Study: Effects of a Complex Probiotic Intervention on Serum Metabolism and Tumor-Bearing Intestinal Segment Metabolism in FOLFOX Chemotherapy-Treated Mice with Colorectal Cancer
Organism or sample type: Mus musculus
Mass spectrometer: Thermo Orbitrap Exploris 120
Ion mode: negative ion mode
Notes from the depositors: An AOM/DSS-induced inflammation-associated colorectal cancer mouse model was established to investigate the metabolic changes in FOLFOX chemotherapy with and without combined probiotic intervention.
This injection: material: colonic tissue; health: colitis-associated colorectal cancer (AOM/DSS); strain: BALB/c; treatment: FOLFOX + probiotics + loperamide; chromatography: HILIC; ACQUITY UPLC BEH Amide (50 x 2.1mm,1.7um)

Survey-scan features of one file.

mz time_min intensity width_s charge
308.108 2.58 2.2e5 5 -
448.228 2.58 2.1e5 3 -
324.092 2.58 1.9e5 5 -
435.250 2.58 1.8e5 5 -
278.113 2.59 1.5e6 3 1
253.216 2.59 9.4e5 71 -
102.056 2.59 1.6e5 3 -
309.279 2.59 1.5e5 59 -
410.146 2.59 1.5e5 3 -
247.165 2.59 1.4e5 3 -
307.263 2.59 1.3e5 60 -
180.041 2.59 1.3e5 7 -
344.134 2.60 1.4e6 4 1
133.050 2.60 4.5e5 4 -
235.075 2.60 3.8e5 3 -
363.191 2.60 3.6e5 3 -
427.170 2.60 2.4e5 4 -
335.142 2.60 2.3e5 3 -
267.082 2.60 1.6e5 5 -
146.045 2.60 1.4e5 6 -
354.194 2.60 1.3e5 3 -
342.118 2.60 1.3e5 3 -
338.087 2.60 1.3e5 3 1
119.034 2.61 1.2e6 8 1
351.176 2.61 1.1e6 3 1
155.020 2.61 1.0e6 4 -
262.092 2.61 6.8e5 5 1
208.118 2.61 4.3e5 3 -
327.191 2.61 3.4e5 3 -
330.166 2.61 2.8e5 3 -
393.186 2.61 2.4e5 3 -
231.098 2.61 2.2e5 4 -
189.066 2.61 1.5e5 5 -
296.226 2.61 1.4e5 3 -
322.113 2.61 1.4e5 4 -
87.020 2.62 1.5e6 17 -
227.139 2.62 1.4e6 5 1
310.149 2.62 1.3e6 3 -
367.104 2.62 1.1e6 5 1
278.087 2.62 1.0e6 5 1
244.082 2.62 8.7e5 5 1
154.036 2.62 8.6e5 13 -
209.066 2.62 6.9e5 5 1
364.280 2.62 6.9e5 3 -
225.108 2.62 5.9e5 4 -
296.181 2.62 4.6e5 3 -
260.077 2.62 4.1e5 5 -
366.107 2.62 3.1e5 4 -
177.040 2.62 2.9e5 21 -
323.117 2.62 2.9e5 3 -
283.163 2.62 2.8e5 3 -
340.160 2.62 1.7e5 3 -
365.088 2.62 1.7e5 5 -
215.064 2.62 1.6e5 5 -
374.144 2.62 1.6e5 5 -
258.029 2.62 1.5e5 3 -
258.145 2.62 1.4e5 4 -
272.098 2.64 1.2e6 5 -
288.075 2.64 9.9e5 5 -
144.030 2.64 8.0e5 18 -
161.045 2.64 7.9e5 13 -
131.034 2.64 7.1e5 5 -
116.035 2.64 6.9e5 5 -
103.003 2.64 6.6e5 13 -
139.026 2.64 6.4e5 6 -
304.095 2.64 5.8e5 3 1
275.033 2.64 4.6e5 16 1
348.126 2.64 2.3e5 5 -
130.092 2.64 2.2e5 3 -
254.220 2.64 2.0e5 50 -
236.077 2.64 1.8e5 5 -
269.150 2.64 1.7e5 3 -
253.143 2.64 1.4e5 3 -
228.083 2.65 8.0e5 6 -
126.019 2.65 4.9e5 21 -
272.124 2.65 4.3e5 3 -
397.114 2.65 3.8e5 6 1
138.042 2.65 2.9e5 7 -
370.077 2.65 2.4e5 5 -
224.103 2.65 1.9e5 3 -
264.034 2.65 1.4e5 5 -
183.028 2.65 1.4e5 5 -
277.118 2.66 2.9e5 3 -
354.101 2.66 2.9e5 5 1
142.050 2.66 2.5e5 5 -
267.009 2.66 2.5e5 9 -
335.120 2.66 1.4e5 3 -
301.129 2.67 2.8e5 3 -
172.061 2.67 2.3e5 9 -
223.019 2.67 1.7e5 9 -
292.129 2.67 1.5e5 2 -
299.072 2.68 8.4e5 5 1
219.977 2.69 9.3e5 9 -
203.999 2.69 4.5e5 8 1
381.006 2.69 2.9e5 7 -
174.992 2.69 2.8e5 9 -
222.951 2.69 2.3e5 7 -
301.980 2.69 1.9e5 7 -
365.030 2.69 1.8e5 7 -
396.981 2.69 1.5e5 7 -
